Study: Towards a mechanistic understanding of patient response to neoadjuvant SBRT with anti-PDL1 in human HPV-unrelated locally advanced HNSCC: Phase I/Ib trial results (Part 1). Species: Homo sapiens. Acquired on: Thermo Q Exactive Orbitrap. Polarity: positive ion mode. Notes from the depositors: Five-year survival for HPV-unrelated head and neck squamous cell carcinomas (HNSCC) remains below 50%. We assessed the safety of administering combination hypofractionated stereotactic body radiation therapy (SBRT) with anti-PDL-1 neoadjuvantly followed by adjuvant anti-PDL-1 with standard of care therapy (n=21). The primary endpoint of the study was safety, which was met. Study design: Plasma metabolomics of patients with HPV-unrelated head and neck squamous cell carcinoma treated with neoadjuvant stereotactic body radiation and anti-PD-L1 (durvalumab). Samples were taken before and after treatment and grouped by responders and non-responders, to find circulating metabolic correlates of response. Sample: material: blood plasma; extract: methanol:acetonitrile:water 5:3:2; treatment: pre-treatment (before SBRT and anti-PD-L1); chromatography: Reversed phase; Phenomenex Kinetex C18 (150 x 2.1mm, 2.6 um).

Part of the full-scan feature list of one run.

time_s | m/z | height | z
25 | 147.065 | 2.8e4 | -
25 | 197.117 | 2.8e4 | -
25 | 762.178 | 2.8e4 | -
25 | 300.289 | 2.7e4 | -
25 | 125.038 | 2.5e4 | -
25 | 171.076 | 2.5e4 | -
25 | 193.122 | 2.5e4 | -
25 | 186.112 | 2.5e4 | -
25 | 146.060 | 2.3e4 | -
25 | 169.046 | 2.3e4 | -
25 | 130.017 | 2.1e4 | -
25 | 435.170 | 5.3e4 | -
25 | 189.959 | 3.5e4 | -
25 | 230.982 | 2.6e4 | -
25 | 146.030 | 2.5e4 | -
25 | 211.133 | 2.5e4 | -
25 | 281.247 | 2.5e4 | -
25 | 174.957 | 2.3e4 | -
25 | 305.179 | 2.2e4 | -
26 | 129.055 | 1.3e5 | -
26 | 113.096 | 3.1e4 | -
26 | 359.028 | 2.9e4 | -
26 | 162.998 | 2.8e4 | -
26 | 71.050 | 2.6e4 | -
26 | 269.107 | 2.6e4 | -
26 | 686.179 | 2.3e4 | -
26 | 263.149 | 2.3e4 | -
26 | 168.055 | 2.3e4 | -
26 | 227.022 | 2.3e4 | -
26 | 188.092 | 2.2e4 | -
26 | 104.031 | 2.4e4 | -
26 | 129.102 | 2.3e4 | -
27 | 130.077 | 2.4e4 | -
27 | 158.986 | 2.3e4 | -
27 | 185.081 | 2.2e4 | -
28 | 200.128 | 2.6e4 | -
28 | 100.012 | 2.5e4 | -
29 | 284.266 | 2.0e4 | -
29 | 172.169 | 2.5e4 | -
29 | 164.920 | 2.1e4 | -
30 | 171.065 | 1.6e4 | -
30 | 119.086 | 2.2e4 | -
30 | 200.092 | 2.2e4 | -
31 | 253.216 | 3.1e4 | -
31 | 133.101 | 3.0e4 | -
31 | 595.135 | 2.9e4 | -
31 | 115.070 | 2.6e4 | -
31 | 109.029 | 2.2e4 | -
31 | 521.137 | 2.1e4 | -
31 | 107.086 | 2.6e4 | -
31 | 120.066 | 2.4e4 | -
31 | 129.091 | 2.3e4 | -
31 | 137.132 | 2.0e4 | -
32 | 129.054 | 1.3e5 | -
33 | 126.537 | 2.8e5 | -
33 | 155.013 | 1.2e5 | -
33 | 115.958 | 1.2e5 | -
33 | 144.992 | 1.1e5 | -
33 | 133.968 | 1.1e5 | -
33 | 198.011 | 7.8e4 | -
33 | 156.984 | 2.8e5 | -
33 | 170.012 | 2.4e5 | -
33 | 188.023 | 2.1e5 | -
33 | 258.944 | 2.1e5 | -
33 | 211.039 | 2.1e5 | -
33 | 106.024 | 2.0e5 | -
33 | 193.002 | 2.0e5 | -
33 | 177.007 | 2.0e5 | -
33 | 276.954 | 1.9e5 | -
33 | 186.018 | 1.8e5 | -
33 | 247.948 | 1.8e5 | -
33 | 172.045 | 1.8e5 | -
33 | 372.924 | 1.5e5 | -
33 | 168.513 | 1.5e5 | -
33 | 157.005 | 1.4e5 | -
33 | 136.001 | 1.4e5 | -
33 | 161.014 | 1.4e5 | -
33 | 245.915 | 1.4e5 | -
33 | 163.003 | 1.4e5 | -
33 | 107.031 | 1.3e5 | -
33 | 103.521 | 1.2e5 | -
33 | 263.926 | 1.2e5 | -
33 | 286.942 | 1.1e5 | -
33 | 340.997 | 9.7e4 | -
33 | 137.987 | 9.6e4 | -
33 | 193.028 | 9.3e4 | -
33 | 537.149 | 8.7e4 | -
33 | 174.995 | 7.1e4 | -
33 | 260.977 | 1.9e5 | -
33 | 177.024 | 1.8e5 | -
33 | 325.019 | 1.6e5 | -
33 | 169.529 | 1.2e5 | -
33 | 278.987 | 1.0e5 | -
33 | 280.063 | 8.6e4 | -
33 | 231.971 | 8.4e4 | -
33 | 242.967 | 7.1e4 | -
34 | 159.014 | 1.4e5 | -
34 | 80.035 | 1.3e5 | -
34 | 136.008 | 1.1e5 | -
34 | 229.938 | 8.5e4 | -
34 | 157.046 | 7.4e4 | -
34 | 286.025 | 2.7e5 | -
34 | 310.953 | 2.2e5 | -
34 | 170.041 | 1.9e5 | -
34 | 177.051 | 1.8e5 | -
34 | 270.964 | 1.8e5 | -
34 | 107.040 | 1.8e5 | -
34 | 254.987 | 1.5e5 | -
34 | 161.029 | 1.2e5 | -
34 | 180.062 | 8.9e4 | -
34 | 197.041 | 8.6e4 | -
34 | 84.038 | 2.8e5 | -
34 | 149.016 | 2.6e5 | -
34 | 160.524 | 2.5e5 | -
34 | 218.984 | 2.3e5 | -
34 | 291.976 | 2.1e5 | -
34 | 101.053 | 1.8e5 | -
34 | 268.960 | 1.7e5 | -
34 | 268.015 | 1.6e5 | -
34 | 165.051 | 1.6e5 | -
34 | 89.546 | 1.4e5 | -
34 | 238.000 | 1.3e5 | -
34 | 65.012 | 1.2e5 | -
34 | 218.948 | 1.1e5 | -
34 | 288.051 | 1.0e5 | -
34 | 152.535 | 9.5e4 | -
35 | 318.937 | 2.8e5 | -
35 | 115.087 | 2.3e5 | -
35 | 177.996 | 2.2e5 | -
35 | 96.535 | 1.5e5 | -
35 | 97.029 | 1.1e5 | -
35 | 427.067 | 2.6e5 | -
35 | 165.067 | 2.5e5 | -
35 | 332.948 | 2.5e5 | -
35 | 437.911 | 2.1e5 | -
35 | 346.908 | 2.1e5 | -
35 | 213.018 | 2.1e5 | -
35 | 458.856 | 1.9e5 | -
35 | 326.931 | 1.8e5 | -
35 | 80.989 | 1.6e5 | -
35 | 147.999 | 1.6e5 | -
35 | 353.048 | 1.5e5 | -
35 | 196.973 | 1.4e5 | -
35 | 158.012 | 1.3e5 | -
35 | 336.912 | 1.3e5 | -
35 | 140.002 | 1.2e5 | -
35 | 159.024 | 1.2e5 | -
35 | 168.010 | 2.8e5 | -
35 | 104.532 | 2.8e5 | -
35 | 88.526 | 2.7e5 | -
35 | 411.093 | 2.4e5 | 1
35 | 112.038 | 2.3e5 | -
35 | 143.011 | 2.2e5 | -
35 | 124.544 | 2.2e5 | -
35 | 259.937 | 2.1e5 | -
35 | 80.017 | 2.1e5 | -
35 | 600.847 | 2.1e5 | -
35 | 301.141 | 1.9e5 | -
35 | 113.529 | 1.9e5 | -
35 | 81.018 | 1.8e5 | -
35 | 148.976 | 1.7e5 | -
35 | 231.065 | 1.7e5 | -
35 | 389.022 | 1.4e5 | -
35 | 92.025 | 1.4e5 | -
35 | 130.965 | 1.4e5 | -
35 | 190.002 | 1.1e5 | -
35 | 155.505 | 8.4e4 | -
36 | 157.028 | 2.5e5 | -
36 | 894.789 | 2.4e5 | -
36 | 67.511 | 2.4e5 | -
36 | 134.012 | 2.2e5 | -
36 | 606.864 | 1.9e5 | -
36 | 292.914 | 1.8e5 | -
36 | 103.532 | 1.7e5 | -
36 | 224.927 | 1.6e5 | -
36 | 674.851 | 1.5e5 | -
36 | 650.124 | 1.4e5 | -
36 | 93.025 | 1.4e5 | -
36 | 253.047 | 1.4e5 | -
36 | 742.837 | 1.2e5 | -
36 | 321.034 | 1.1e5 | -
36 | 524.832 | 2.7e5 | -
36 | 476.906 | 2.5e5 | -
36 | 728.794 | 2.3e5 | -
36 | 388.857 | 2.1e5 | -
36 | 660.806 | 2.0e5 | -
36 | 633.149 | 1.9e5 | -
36 | 612.881 | 1.8e5 | -
36 | 592.818 | 1.8e5 | -
36 | 864.768 | 1.7e5 | -
36 | 400.935 | 1.1e5 | -
36 | 207.050 | 2.5e5 | -
36 | 485.112 | 2.3e5 | -
36 | 155.079 | 2.2e5 | -
36 | 337.074 | 2.1e5 | -
36 | 783.815 | 2.1e5 | -
36 | 544.894 | 2.0e5 | -
36 | 707.840 | 1.8e5 | -
36 | 474.940 | 1.5e5 | -
36 | 313.035 | 1.3e5 | -
